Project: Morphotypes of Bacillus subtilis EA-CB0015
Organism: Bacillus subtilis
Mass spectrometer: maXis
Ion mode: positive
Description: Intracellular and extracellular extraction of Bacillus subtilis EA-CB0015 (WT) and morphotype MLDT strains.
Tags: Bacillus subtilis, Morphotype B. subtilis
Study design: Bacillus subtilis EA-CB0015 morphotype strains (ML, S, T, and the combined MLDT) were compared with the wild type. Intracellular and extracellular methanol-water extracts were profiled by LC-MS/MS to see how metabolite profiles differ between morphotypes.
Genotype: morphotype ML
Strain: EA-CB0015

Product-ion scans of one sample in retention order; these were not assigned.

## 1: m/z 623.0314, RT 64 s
393.9680|21
413.9763|13
415.9705|15
455.9879|22
475.9918|24
477.9883|39
540.0057|100
541.0090|14
558.0163|33
623.0325|91

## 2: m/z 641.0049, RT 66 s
351.1117|7
377.0438|8
521.0652|8
540.0010|10
562.0334|13
582.0075|20
602.0275|100
603.0224|16
619.9458|10
622.0638|8

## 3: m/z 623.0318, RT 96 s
393.9699|21
413.9765|16
415.9721|16
455.9862|20
475.9935|26
477.9887|41
540.0055|100
541.0075|12
558.0182|35
623.0327|87

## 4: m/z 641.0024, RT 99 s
310.9898|7
351.9544|9
394.9533|7
414.9673|7
538.0119|7
539.9984|14
582.0197|15
602.0237|100
603.0245|17
640.9938|7

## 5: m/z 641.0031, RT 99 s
209.1440|10
263.9116|14
309.9763|8
455.9908|12
457.9781|11
582.0089|12
601.9016|12
602.0234|100
603.0233|26
604.0248|13

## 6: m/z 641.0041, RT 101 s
166.0659|6
290.1008|6
518.0157|7
537.9896|8
562.0132|9
582.0193|12
602.0253|100
603.0210|9
604.0294|7
623.0339|7

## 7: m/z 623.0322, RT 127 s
331.9537|13
393.9702|22
413.9758|14
415.9720|11
455.9851|19
475.9926|23
477.9883|39
540.0053|100
558.0162|33
623.0320|87

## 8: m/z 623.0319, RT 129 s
331.9516|13
393.9688|23
413.9753|14
415.9712|15
455.9863|21
475.9928|27
477.9879|38
540.0056|100
558.0157|33
623.0318|89

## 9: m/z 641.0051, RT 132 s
228.9308|6
263.9152|6
518.0013|9
519.0001|6
540.0113|6
582.0283|7
602.0234|100
603.0230|14
619.9687|8
641.0046|11

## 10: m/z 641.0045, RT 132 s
248.9767|5
455.9951|7
456.9996|6
518.0035|11
538.0100|5
540.0096|7
582.0248|7
602.0219|100
603.0287|7
622.0184|5

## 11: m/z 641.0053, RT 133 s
333.0025|8
373.9771|5
405.2043|5
540.0326|5
582.0217|15
601.9716|15
602.0224|100
603.0388|11
604.0064|5
641.0116|10

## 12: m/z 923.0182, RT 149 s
226.0238|3
257.0830|3
301.0717|100
301.2024|3
302.0765|15
303.0697|15
339.9501|4
622.0458|3
789.9893|7
923.0107|26

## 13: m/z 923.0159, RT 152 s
301.0724|100
302.0752|20
303.0638|4
319.0843|3
923.0225|12

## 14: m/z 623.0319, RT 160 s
331.9524|13
393.9688|24
413.9745|15
415.9732|12
455.9865|21
475.9920|22
477.9883|39
540.0054|100
558.0162|32
623.0323|86

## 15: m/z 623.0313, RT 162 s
393.9698|23
413.9750|15
415.9713|14
455.9873|20
475.9936|22
477.9883|39
540.0049|100
541.0089|12
558.0152|30
623.0313|84

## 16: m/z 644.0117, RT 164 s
518.0127|18
542.0247|11
562.0069|9
582.0308|10
583.0175|14
601.9682|11
602.0192|100
603.0135|10
639.9770|8
644.0064|28

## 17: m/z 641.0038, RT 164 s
200.1019|5
215.1469|5
455.9900|9
538.8011|5
540.0015|11
542.0128|7
582.0181|5
601.8602|6
602.0208|100
603.0288|15

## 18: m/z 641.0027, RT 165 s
167.9959|5
360.9158|6
517.9962|8
539.9493|5
541.0298|8
582.0283|7
599.9646|7
602.0218|100
603.0379|10
641.0068|7

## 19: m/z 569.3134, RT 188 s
175.1026|4
181.0521|6
183.1494|6
198.9351|5
245.0493|5
277.0214|5
398.9539|5
411.1693|6
490.0034|11
569.3126|100

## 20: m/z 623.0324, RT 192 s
393.9689|24
413.9754|16
415.9724|15
455.9871|20
475.9928|23
477.9888|42
540.0054|100
541.0088|13
558.0155|34
623.0310|92

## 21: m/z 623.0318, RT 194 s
393.9691|27
413.9763|14
415.9716|15
455.9863|22
475.9924|26
477.9877|41
540.0051|100
541.0081|12
558.0152|36
623.0315|98

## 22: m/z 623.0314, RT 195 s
393.9696|24
413.9772|13
415.9719|15
455.9863|19
475.9934|23
477.9896|40
540.0060|100
541.0084|13
558.0172|34
623.0327|97

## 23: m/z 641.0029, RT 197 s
282.9811|5
283.1124|6
353.9662|5
504.2555|5
518.0038|6
599.9473|6
602.0241|100
603.0186|14
619.9581|5
639.2753|6

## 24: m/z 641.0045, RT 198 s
136.0778|7
353.9521|7
393.9831|7
455.9716|9
501.9902|7
517.9998|7
536.7747|7
582.0035|11
602.0273|100
603.0198|22

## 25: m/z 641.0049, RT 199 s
243.0876|8
290.9950|10
348.9955|9
478.0040|7
518.0146|8
562.0103|7
582.0110|7
602.0248|100
602.9740|11
603.0289|16

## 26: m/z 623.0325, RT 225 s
331.9529|13
393.9691|23
413.9752|15
415.9714|16
455.9856|20
475.9922|23
477.9888|42
540.0052|100
558.0161|32
623.0317|84

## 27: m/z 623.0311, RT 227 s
331.9533|16
393.9696|26
413.9766|16
415.9715|15
455.9859|21
475.9932|26
477.9880|41
540.0054|100
558.0175|34
623.0323|89

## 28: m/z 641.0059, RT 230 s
110.0725|5
347.1776|6
393.9567|6
430.8447|5
501.9982|6
582.0186|7
602.0183|100
603.0518|10
623.0421|9
638.1351|5

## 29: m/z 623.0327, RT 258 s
331.9524|14
393.9693|24
413.9754|16
415.9713|15
455.9861|19
475.9919|25
477.9884|42
540.0063|100
558.0157|33
623.0322|86

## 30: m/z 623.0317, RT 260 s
393.9693|23
413.9774|16
415.9730|12
455.9871|20
475.9935|24
477.9874|39
540.0063|100
541.0085|12
558.0175|33
623.0314|93

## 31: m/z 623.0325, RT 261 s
393.9690|20
413.9757|14
415.9713|13
455.9859|19
475.9943|22
477.9881|37
540.0056|100
541.0085|13
558.0163|33
623.0317|97

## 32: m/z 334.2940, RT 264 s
102.0982|3
132.1051|13
146.1180|23
184.2077|6
185.2066|5
228.2314|28
229.2334|6
272.2563|100
273.2601|22
334.2931|53

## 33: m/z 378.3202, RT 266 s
146.1191|25
164.0509|8
169.0069|6
184.2103|15
240.9511|7
272.2538|100
273.2581|19
316.2870|26
317.2840|14
378.3195|55

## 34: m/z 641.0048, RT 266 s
261.0715|10
455.9799|13
471.9383|8
477.9880|8
500.7867|7
518.0102|8
540.0123|9
602.0206|100
603.0220|16
641.0054|17

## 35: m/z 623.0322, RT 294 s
393.9692|22
413.9752|15
415.9707|15
455.9857|23
475.9932|23
477.9890|40
540.0056|100
541.0099|14
558.0171|34
623.0325|96

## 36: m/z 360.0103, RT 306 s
99.9523|7
202.1087|8
204.0869|6
212.2399|51
256.2639|38
257.2675|7
300.2336|11
300.2897|100
301.2925|7
344.3184|8

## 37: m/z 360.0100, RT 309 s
146.1275|11
200.2006|12
221.0487|11
256.2236|12
256.2639|52
271.9608|10
283.2375|10
300.2871|100
301.3044|13
344.3172|10

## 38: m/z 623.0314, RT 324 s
393.9695|26
413.9742|15
415.9698|14
455.9851|22
475.9920|24
477.9897|42
540.0052|100
541.0064|13
558.0175|36
623.0316|90

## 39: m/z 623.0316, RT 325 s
331.9515|14
393.9691|24
413.9760|15
415.9717|14
455.9859|19
475.9928|24
477.9885|40
540.0051|100
558.0153|31
623.0321|87

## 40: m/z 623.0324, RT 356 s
331.9532|13
393.9697|24
413.9766|17
415.9712|14
455.9859|22
475.9919|25
477.9869|38
540.0052|100
558.0166|33
623.0324|84

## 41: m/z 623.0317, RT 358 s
331.9521|13
393.9696|24
413.9759|16
415.9734|14
455.9856|17
475.9932|20
477.9885|39
540.0054|100
558.0169|31
623.0323|83

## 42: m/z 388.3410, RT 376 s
114.0971|9
115.0796|4
132.1048|57
150.1170|13
171.0654|4
283.2614|100
284.2658|26
285.2610|6
324.9099|3
388.3416|8

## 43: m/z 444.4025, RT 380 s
132.1030|29
132.1573|6
146.1203|11
246.0307|5
338.3348|17
339.3310|6
382.3126|7
382.3650|86
383.3674|19
444.4012|100

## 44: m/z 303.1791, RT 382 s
153.0076|12
155.0206|30
171.0159|100
172.0155|32
172.9955|6
173.0132|8
174.9972|7
221.1017|10
237.0952|16
238.0984|8

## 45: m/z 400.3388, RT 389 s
115.9664|7
133.9732|7
272.9390|7
283.2209|10
283.2613|100
284.2646|14
285.2607|10
297.2775|11
338.3426|10
395.9560|8

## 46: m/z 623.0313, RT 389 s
331.9520|15
393.9693|27
413.9749|15
415.9690|18
455.9856|21
475.9924|24
477.9881|41
540.0057|100
558.0164|34
623.0319|82

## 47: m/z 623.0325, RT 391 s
331.9528|12
393.9690|24
413.9750|17
415.9707|17
455.9857|21
475.9943|23
477.9884|40
540.0067|100
558.0176|33
623.0319|80

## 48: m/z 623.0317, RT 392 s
331.9534|16
393.9684|30
413.9744|16
415.9706|16
455.9879|20
475.9931|28
477.9898|42
540.0058|100
558.0163|40
623.0319|84

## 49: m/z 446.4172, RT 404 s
132.0997|13
146.1223|9
263.7210|4
340.3566|13
382.3777|4
384.3179|7
384.3816|96
385.3560|7
385.3864|32
446.4163|100

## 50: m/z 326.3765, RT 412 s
169.0932|5
172.0757|3
186.2223|24
187.2224|4
214.1028|4
234.1626|5
246.9018|5
263.1070|5
268.1171|4
326.3753|100

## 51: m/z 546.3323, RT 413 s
263.0472|10
319.1066|50
320.1136|5
375.1710|100
376.1726|19
393.1792|4
431.2328|16
487.2895|6
488.2953|3
509.2809|5

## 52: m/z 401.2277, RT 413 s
115.9706|4
126.9708|4
151.9880|7
245.9178|4
253.1370|8
267.9425|3
338.3397|4
340.3564|7
353.9538|5
401.2283|100

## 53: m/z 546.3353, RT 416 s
263.0392|5
319.1097|31
320.1135|8
375.1698|100
376.1709|24
393.1807|4
431.2344|13
432.2367|6
487.3009|5
509.2751|7

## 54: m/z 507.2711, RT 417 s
263.0435|4
273.0771|3
311.2932|100
312.2990|5
319.1019|4
320.1088|4
343.1973|3
359.1762|4
374.3443|3
507.2675|69

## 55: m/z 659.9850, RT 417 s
133.0870|75
165.0435|35
176.0711|33
177.1177|100
271.0681|26
283.1689|28
310.1993|40
351.0190|26
419.2472|27
549.2742|27

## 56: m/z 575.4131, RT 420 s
123.1218|2
131.0301|2
149.0973|2
217.1578|2
219.1775|9
243.0134|1
300.2885|17
507.2778|2
572.0223|2
575.4131|100

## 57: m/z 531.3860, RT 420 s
219.1750|59
256.2627|99
257.2682|5
274.2719|6
311.2887|4
478.3916|3
531.3867|100

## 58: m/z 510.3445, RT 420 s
217.1582|2
256.2597|7
283.2620|4
311.2939|11
312.2900|3
359.1779|3
507.1899|3
507.2701|100
508.2731|62

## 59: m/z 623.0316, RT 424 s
393.9704|23
413.9746|13
415.9707|14
455.9853|21
475.9931|26
477.9880|35
540.0052|100
541.0074|10
558.0143|30
623.0313|88

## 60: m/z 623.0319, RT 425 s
331.9520|13
393.9695|24
413.9756|16
415.9730|15
455.9865|23
475.9937|23
477.9868|38
540.0054|100
558.0182|34
623.0320|81
